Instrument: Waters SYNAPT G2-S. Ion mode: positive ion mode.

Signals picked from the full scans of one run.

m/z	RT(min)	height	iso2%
438.8710	1.38	2.4e3	-
239.1271	1.38	2.0e3	-
247.2424	1.38	2.0e3	-
450.2912	1.38	1.9e3	-
438.8293	1.38	1.9e3	-
253.1794	1.38	1.8e3	-
307.1919	1.38	1.8e3	-
327.1796	1.40	1.8e3	-
311.2565	1.41	2.0e3	-
187.1266	1.41	2.0e3	-
305.2644	1.41	1.7e3	-
393.3005	1.45	6.5e3	-
224.9571	1.47	2.4e3	-
481.2615	1.47	2.0e3	-
577.5170	1.47	1.9e3	-
217.0689	1.47	1.8e3	-
393.3078	1.48	3.4e3	-
331.2152	1.48	2.0e3	-
244.9725	1.48	1.8e3	-
594.3697	1.50	2.2e3	-
292.8773	1.50	1.8e3	-
64.9778	1.50	1.7e3	-
434.8518	1.52	3.3e3	-
213.0382	1.52	2.2e3	-
478.8225	1.52	2.2e3	-
476.3126	1.52	2.2e3	-
474.3231	1.52	2.2e3	-
551.3511	1.52	1.9e3	-
330.8503	1.53	2.1e3	-
166.9686	1.53	2.1e3	-
266.9281	1.53	2.0e3	-
322.2129	1.53	1.9e3	-
222.9712	1.55	2.0e3	-
416.8411	1.57	2.2e3	-
352.1933	1.57	2.1e3	-
485.3019	1.57	2.0e3	-
491.3138	1.57	1.8e3	-
766.5364	1.60	2.5e3	-
236.9221	1.60	2.2e3	-
143.9970	1.60	2.1e3	-
618.5140	1.60	1.7e3	-
504.3437	1.60	1.7e3	-
516.8194	1.62	3.6e3	-
397.2710	1.62	2.0e3	-
415.1815	1.64	1.8e3	-
506.7979	1.65	1.8e3	-
422.8344	1.67	2.5e3	-
250.9124	1.67	2.3e3	-
284.8966	1.67	2.0e3	-
140.9615	1.67	1.7e3	-
234.8837	1.67	1.6e3	-
219.0506	1.69	2.3e3	-
525.2871	1.69	1.8e3	-
686.4386	1.69	1.6e3	-
577.5160	1.71	1.9e3	-
276.9538	1.71	1.9e3	-
538.8112	1.72	2.1e3	-
265.1447	1.72	1.8e3	-
561.5042	1.72	1.7e3	-
459.2713	1.76	2.4e3	-
327.1794	1.78	2.1e3	-
481.8156	1.78	2.0e3	-
279.1589	1.78	1.7e3	-
291.1572	1.78	1.7e3	-
149.1331	1.79	1.7e3	-
314.8769	1.83	2.3e3	-
141.0716	1.84	1.7e3	-
836.5755	1.84	1.6e3	-
171.0999	1.86	1.8e3	-
407.3143	1.86	1.7e3	-
278.0384	1.88	1.6e3	-
258.9332	1.91	3.1e3	-
260.9326	1.91	1.7e3	-
578.7922	1.93	1.8e3	-
